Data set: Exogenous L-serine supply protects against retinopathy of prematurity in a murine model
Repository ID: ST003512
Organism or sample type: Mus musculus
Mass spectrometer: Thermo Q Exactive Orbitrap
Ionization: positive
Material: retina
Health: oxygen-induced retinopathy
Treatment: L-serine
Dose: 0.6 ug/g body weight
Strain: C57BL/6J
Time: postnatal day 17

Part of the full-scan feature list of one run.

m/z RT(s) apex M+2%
124.9997 751 3.8e5 -
305.0966 752 9.8e6 1
148.0599 752 5.7e6 -
327.0785 752 4.3e5 -
258.1864 752 3.9e5 -
287.0861 752 3.4e5 -
98.9844 752 3.2e5 -
280.0909 754 2.9e5 -
258.1090 755 1.4e8 1
104.1071 755 6.0e6 -
184.0726 755 1.6e6 -
259.1063 755 3.7e5 -
336.0860 756 3.9e5 -
176.1023 758 4.9e6 1
146.1170 760 3.5e7 -
364.0637 760 6.0e6 1
106.0500 760 4.5e6 -
152.0562 760 2.0e6 -
88.0397 760 4.4e5 -
276.1907 762 9.2e5 -
156.0762 763 1.3e7 -
76.0398 763 9.4e6 1
110.0713 763 5.0e6 -
165.0874 763 4.4e6 -
118.0790 763 1.4e6 -
132.0494 763 4.0e5 -
146.0597 765 3.7e5 -
176.1274 766 3.4e5 -
146.0920 767 4.9e7 -
86.0604 767 1.3e6 -
128.0817 767 6.1e5 5
147.0888 767 4.3e5 -
189.1226 768 9.6e5 -
146.1241 770 3.7e5 -
118.0610 771 2.6e7 -
119.0643 772 7.9e5 -
112.0506 772 3.6e5 -
101.0348 772 2.7e5 -
277.1017 774 9.8e6 1
152.0483 774 2.2e6 3
216.0623 774 2.0e6 -
447.0660 774 4.7e5 -
324.0578 774 3.4e5 -
160.1079 777 2.4e6 -
160.0958 778 3.2e5 -
120.0654 778 3.1e5 -
165.0208 779 3.8e5 -
160.1325 782 4.0e7 -
122.0811 782 3.2e5 -
229.1174 783 5.1e5 -
142.0259 785 7.0e6 1
283.0443 785 9.9e5 -
176.1022 786 7.5e6 -
159.0759 786 6.5e6 -
113.0709 786 6.6e5 -
104.0894 786 2.8e5 -
104.0511 789 8.0e5 -
87.0293 790 5.3e5 -
87.0591 790 5.2e5 3
69.0340 792 6.1e6 -
104.0899 792 1.3e6 -
87.0586 792 5.6e5 3
86.0748 792 5.3e5 -
104.0706 793 1.4e8 -
87.0443 793 5.1e7 -
86.0604 793 4.6e7 -
105.0739 793 6.5e6 -
88.0476 793 2.4e6 -
68.0500 793 1.5e6 -
80.0499 793 1.3e6 -
79.0421 793 6.2e5 -
104.0513 796 1.4e6 -
87.0295 796 5.7e5 -
104.0899 797 4.1e5 -
104.0900 802 2.9e5 -
427.0938 803 1.1e6 7
175.0819 805 4.1e5 -
130.0496 806 4.1e5 -
118.0861 806 3.5e5 -
291.1286 808 8.9e5 -
206.0545 814 7.0e5 -
367.1379 816 9.7e6 1
427.1048 816 8.4e5 -
104.1071 816 7.1e5 -
92.0372 816 2.7e5 -
184.1174 817 1.5e6 -
184.0277 817 1.5e6 -
184.0725 820 2.0e8 1
262.0495 820 6.1e6 2
613.1577 820 5.4e6 7
307.0820 820 4.8e6 -
124.9996 820 2.5e6 -
86.0968 820 1.8e6 -
98.9844 820 1.2e6 -
307.5838 820 8.7e5 -
286.0859 820 6.3e5 3
185.0698 820 6.1e5 -
308.0799 820 2.8e5 -
184.1180 822 1.5e6 -
227.1130 829 2.9e6 1
132.0763 841 5.7e7 -
162.1117 841 2.6e7 -
126.0217 841 2.4e6 -
354.2833 841 2.4e6 -
130.0496 841 2.2e6 -
258.1089 841 1.4e6 -
146.1170 841 1.4e6 -
114.0662 841 1.4e6 -
90.0553 841 1.1e6 -
146.0919 841 9.4e5 -
84.0448 841 7.7e5 -
133.0734 841 6.2e5 -
204.1221 841 2.7e5 -
184.1187 844 3.0e5 -
399.1431 846 5.9e5 -
184.0284 847 2.7e5 -
168.0684 859 3.5e5 -
156.1014 859 3.0e5 -
464.0799 891 5.5e5 3
122.0810 902 4.9e5 -
189.0571 902 3.8e5 -
304.1604 932 3.6e5 -
367.1331 936 2.9e6 2
322.0757 938 1.5e7 1
344.0575 938 9.5e6 2
360.0311 938 2.6e6 6
304.0652 938 1.9e6 1
665.1263 938 1.7e6 7
194.0441 938 9.0e5 -
276.0704 938 7.3e5 -
212.0546 938 6.1e5 -
286.0547 938 4.8e5 -
258.0599 938 4.2e5 -
262.0497 938 4.1e5 3
130.0496 938 2.7e5 -
233.1488 953 3.1e5 -
229.0496 988 2.9e5 4
262.0496 998 2.8e5 -
165.0209 999 5.4e5 -
257.9317 1002 2.7e6 -
262.8872 1002 5.5e5 -
242.6411 1026 6.9e5 -
104.0881 1085 7.7e5 -
104.1266 1085 7.1e5 -
104.0872 1088 8.7e5 -
104.1260 1089 1.2e6 -
104.1069 1092 1.1e8 -
105.1102 1092 6.2e6 -
104.0882 1094 1.0e6 -
104.1268 1096 6.8e5 -
104.0878 1097 1.1e6 -
137.0704 1102 1.4e6 -
104.1265 1102 9.3e5 -
104.0882 1103 6.5e5 -
104.1258 1106 6.7e5 -
104.1264 1108 3.8e5 -
104.0882 1115 4.0e5 -
104.1261 1116 3.3e5 -
104.1267 1119 2.8e5 -
97.9916 1120 3.4e5 -
203.1494 1170 8.4e5 8
87.1001 1176 3.5e5 -
86.0968 1179 5.9e6 -
239.0004 1204 2.6e5 -
133.0968 1226 1.6e6 -
116.0705 1226 1.5e6 -
115.0866 1229 3.4e5 -
132.0765 1261 3.5e5 -
128.9533 1280 7.7e5 -
229.0495 1281 4.6e5 -
144.9271 1293 4.8e5 -
176.8746 1308 3.5e6 21
94.9298 1308 2.9e6 -
96.9279 1308 4.3e5 -
216.8669 1311 2.9e5 -
160.9007 1314 1.1e7 14
388.8024 1317 2.8e5 -
128.9532 1322 2.7e7 1
144.9269 1322 2.4e7 8
250.8906 1322 4.0e6 6
234.9168 1322 2.7e6 1
290.8829 1322 2.4e6 6
184.9192 1322 2.3e6 6
168.9453 1322 1.8e6 -
274.9090 1322 1.5e6 -
356.8545 1322 1.0e6 6
372.8285 1322 7.0e5 14
340.8807 1322 5.4e5 -
396.8471 1322 4.7e5 6
334.8726 1322 3.3e5 -
224.9115 1322 3.1e5 -
306.8568 1323 1.6e6 -
412.8209 1323 4.1e5 12
78.9561 1324 2.8e6 -
266.8644 1324 2.4e6 12
322.8308 1324 5.9e5 20
350.8465 1324 2.6e5 -
200.8930 1325 1.1e6 -
282.8384 1329 8.0e5 -
147.1122 1344 1.5e6 -
130.0859 1344 9.4e5 -
84.0812 1344 7.2e5 -
175.1183 1355 1.3e7 -
185.1265 1360 5.2e6 -
87.0921 1385 2.9e5 -
189.1590 1390 7.0e5 -
161.1279 1401 9.3e5 -
246.1803 1403 3.0e6 -
175.1436 1505 2.7e5 -
